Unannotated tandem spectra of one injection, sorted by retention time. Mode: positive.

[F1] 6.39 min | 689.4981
x = [113.0453, 139.0906, 151.1256, 164.0633, 177.1074, 277.2009, 293.2056, 335.2117, 351.2014, 353.2231, 377.2734, 382.3005, 391.2386, 409.2489, 409.3170, 493.3739, 549.3893, 553.4192, 575.5039, 669.4836, 670.4787, 672.4865, 672.5391, 686.4725, 687.4077, 687.4841, 689.5000]
y = [3.2, 1.6, 1.5, 1.2, 1.2, 1.3, 1.2, 2.2, 2.2, 3.0, 1.3, 1.3, 2.6, 3.2, 1.3, 1.3, 1.7, 1.1, 3.2, 2.3, 2.4, 1.1, 1.5, 9.3, 1.9, 32.4, 100.0]

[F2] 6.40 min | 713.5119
x = [81.0413, 95.0611, 107.0592, 109.0770, 121.0159, 123.0954, 135.0953, 137.0234, 137.0731, 139.0280, 139.0882, 140.0324, 151.0899, 177.1061, 193.1447, 216.1581, 234.1684, 263.2255, 275.1902, 277.2051, 293.2006, 295.2172, 337.2636, 386.2929, 387.2928, 451.2757, 599.5004, 600.5040, 601.5112, 693.4871, 694.5485, 695.5045, 696.5035, 710.4782, 711.5109, 713.5125]
y = [2.3, 4.3, 2.1, 3.3, 4.2, 2.2, 3.3, 24.7, 2.9, 19.9, 2.4, 3.6, 4.1, 2.2, 2.5, 6.1, 5.0, 8.2, 2.4, 5.9, 15.2, 3.4, 1.9, 2.5, 1.8, 1.8, 15.1, 7.1, 3.0, 2.7, 3.5, 11.6, 2.3, 2.1, 16.4, 100.0]

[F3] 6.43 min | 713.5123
x = [95.0587, 109.0769, 110.0089, 121.0146, 121.0776, 123.0920, 135.0953, 137.0232, 138.0263, 139.0285, 139.0898, 149.1128, 163.1285, 193.1081, 234.1702, 249.2047, 259.1946, 263.2230, 277.2033, 278.2046, 293.1968, 294.2054, 295.2153, 296.2184, 387.2962, 431.2561, 449.2736, 583.4025, 584.3936, 599.5005, 600.5117, 693.4990, 694.4958, 695.4946, 711.5090, 713.5112]
y = [2.1, 2.8, 1.2, 1.2, 4.2, 1.3, 3.1, 100.0, 6.5, 8.7, 3.1, 1.5, 1.5, 1.2, 2.0, 1.9, 1.2, 4.1, 5.5, 1.9, 3.7, 1.5, 7.5, 1.4, 1.6, 1.2, 4.0, 1.3, 2.0, 3.9, 1.8, 4.7, 3.4, 2.9, 37.7, 36.4]

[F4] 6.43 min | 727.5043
x = [121.0775, 123.0908, 133.0795, 137.0218, 139.0901, 149.1139, 151.0902, 153.0200, 154.0072, 165.1081, 173.1123, 193.1079, 245.2138, 249.2051, 263.1369, 274.2380, 276.2553, 277.2048, 293.1991, 294.2023, 295.2145, 296.2208, 313.2265, 429.2445, 430.2511, 447.2569, 448.2662, 530.4848, 584.3909, 711.5113, 712.5214, 713.5189, 724.4990, 724.5813, 725.5129, 727.4966]
y = [14.1, 8.1, 9.5, 15.3, 28.1, 5.9, 7.2, 100.0, 7.3, 8.0, 5.8, 7.9, 8.4, 11.1, 10.0, 7.8, 11.7, 28.6, 58.1, 13.4, 31.7, 9.1, 9.4, 19.4, 8.2, 17.6, 7.6, 9.0, 9.4, 58.3, 22.6, 9.2, 7.7, 10.6, 27.0, 18.2]

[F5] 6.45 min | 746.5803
x = [105.0449, 107.0614, 119.0610, 133.0780, 147.0946, 161.1132, 233.2115, 247.2258, 259.2279, 260.2339, 264.2552, 272.2453, 273.2484, 276.2557, 277.2562, 278.2413, 293.1996, 294.2654, 310.2616, 314.2563, 350.2983, 368.3063, 369.3112, 518.4901, 530.4898, 531.4940, 532.5060, 548.5013, 549.5064, 550.5056, 566.5115, 567.5184, 710.5569, 711.5565, 743.5808, 744.5494]
y = [3.2, 3.5, 2.9, 4.6, 6.2, 3.9, 3.3, 3.8, 54.3, 11.3, 3.0, 35.3, 5.1, 100.0, 29.0, 6.4, 2.8, 18.4, 5.5, 3.4, 3.0, 16.3, 4.7, 6.1, 48.3, 21.3, 6.8, 65.2, 26.2, 4.8, 6.2, 3.1, 12.2, 9.2, 3.3, 4.6]

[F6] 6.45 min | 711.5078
x = [95.0590, 109.0749, 121.0781, 135.0940, 137.0236, 137.1105, 138.0273, 139.0885, 149.1129, 151.0881, 155.0863, 184.1521, 230.1633, 272.2474, 277.2020, 278.2047, 293.1987, 295.2149, 337.2635, 382.2817, 383.2679, 431.2718, 449.2685, 583.4000, 584.4008, 599.5014, 600.5004, 601.5087, 613.4850, 693.4930, 694.4892, 695.5022, 708.5335, 709.4912, 709.5358, 711.5127]
y = [3.0, 4.0, 2.6, 2.7, 100.0, 2.7, 5.3, 5.4, 3.6, 4.0, 3.7, 4.9, 2.7, 3.0, 10.7, 3.5, 28.2, 3.7, 5.0, 3.3, 4.1, 4.0, 4.1, 7.1, 4.2, 17.0, 3.5, 3.2, 2.6, 20.6, 5.7, 3.1, 6.7, 6.6, 4.9, 25.2]

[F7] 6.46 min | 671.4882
x = [301.2024, 319.2147, 320.2128, 335.2460, 375.2429, 376.2511, 615.4860, 668.4536, 669.4597, 669.5204, 671.4880]
y = [1.0, 3.4, 1.0, 0.8, 4.7, 0.9, 0.8, 0.7, 0.7, 0.5, 100.0]

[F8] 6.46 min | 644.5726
x = [111.0572, 219.1239, 264.1906, 264.2622, 265.1761, 279.2224, 280.2224, 363.2924, 364.2971, 365.2217, 367.2365, 368.2387, 380.3120, 520.5084, 549.4116, 583.3915, 627.4646, 642.4364, 644.5736]
y = [4.9, 2.7, 3.1, 3.0, 5.2, 3.3, 2.8, 20.8, 4.4, 5.9, 22.3, 4.4, 3.1, 3.1, 2.7, 2.8, 4.8, 3.5, 100.0]

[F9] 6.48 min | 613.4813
x = [93.0422, 95.0583, 105.0441, 109.0779, 119.0633, 123.0948, 139.0925, 145.0803, 149.1116, 157.0806, 159.0950, 161.1128, 171.0961, 175.1296, 185.1173, 187.1299, 189.1436, 199.1297, 201.1468, 229.1785, 231.1955, 259.2299, 261.2068, 315.2221, 317.1927, 335.2570, 503.3677, 521.4330, 522.4307, 529.3746, 539.4434, 543.3999, 595.4319, 596.4360, 597.4416, 611.4406]
y = [8.5, 8.5, 5.1, 6.3, 9.4, 4.8, 4.8, 11.4, 6.0, 6.0, 5.0, 10.4, 4.9, 9.0, 5.7, 12.9, 5.8, 4.8, 9.9, 4.7, 10.4, 4.8, 4.8, 5.2, 4.8, 7.4, 4.9, 20.9, 6.3, 6.1, 9.1, 5.5, 100.0, 35.8, 7.3, 5.8]

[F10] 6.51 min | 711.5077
x = [67.0279, 79.0247, 95.0589, 121.0774, 136.0449, 137.0236, 139.0918, 189.0977, 234.1676, 261.2035, 263.2246, 264.2344, 277.2101, 278.2032, 293.1978, 295.2155, 337.2622, 376.2235, 412.1703, 417.2910, 583.4099, 599.5062, 600.5061, 607.4059, 615.4914, 663.4620, 674.3959, 693.4990, 694.5009, 695.5015, 708.5217, 709.3726, 709.5042, 711.5131]
y = [5.7, 5.0, 8.3, 11.2, 5.5, 100.0, 8.0, 5.9, 12.8, 8.2, 19.6, 5.0, 8.6, 6.6, 12.1, 21.3, 10.2, 6.1, 7.5, 6.8, 5.7, 50.0, 11.0, 8.1, 6.2, 6.5, 6.0, 82.1, 35.2, 11.5, 7.9, 8.1, 12.2, 78.8]

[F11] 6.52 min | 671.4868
x = [97.0496, 121.0827, 123.0578, 133.0774, 149.1125, 163.1268, 261.2033, 263.2269, 277.1983, 295.2131, 317.1972, 319.2114, 339.1805, 373.2214, 375.2410, 376.2442, 392.3092, 414.2246, 573.4810, 575.4933, 623.0291, 635.4241, 636.4277, 637.4398, 653.4601, 657.5107, 668.4583, 668.5143, 669.4705, 671.4865]
y = [1.4, 1.3, 1.3, 1.5, 1.3, 2.0, 2.2, 1.5, 1.8, 1.7, 5.2, 7.9, 3.4, 6.8, 5.0, 3.1, 1.3, 1.4, 2.0, 1.9, 3.0, 3.5, 5.8, 2.4, 1.9, 2.4, 2.3, 1.8, 69.2, 100.0]

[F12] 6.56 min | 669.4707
x = [97.0485, 109.0772, 122.0816, 137.1103, 214.1599, 218.1721, 259.1915, 277.1982, 278.2050, 317.2013, 318.1988, 335.2122, 337.2654, 338.2631, 339.1856, 339.2735, 341.1964, 351.2443, 357.1899, 358.1958, 373.2275, 376.2476, 389.2166, 389.2781, 613.4870, 622.0309, 623.0237, 633.4051, 635.4277, 636.4310, 648.5452, 653.4661, 666.5050, 667.4611, 667.4954, 669.4716]
y = [2.0, 1.7, 1.2, 1.3, 1.5, 1.8, 1.7, 2.7, 1.9, 4.7, 2.3, 2.0, 3.4, 1.1, 3.1, 1.3, 1.1, 1.4, 1.3, 1.1, 3.8, 1.2, 1.4, 1.1, 1.1, 10.9, 2.2, 1.1, 3.9, 2.7, 1.9, 1.1, 6.9, 1.9, 2.5, 100.0]

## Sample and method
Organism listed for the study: Several mushrooms species
MS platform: impact HD
This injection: material: mushroom fruiting body tissue; setting: wild collected, mushroom festival, rural; extract: methanol
Data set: Mount Pisgah Mushrooms 2019 Samples
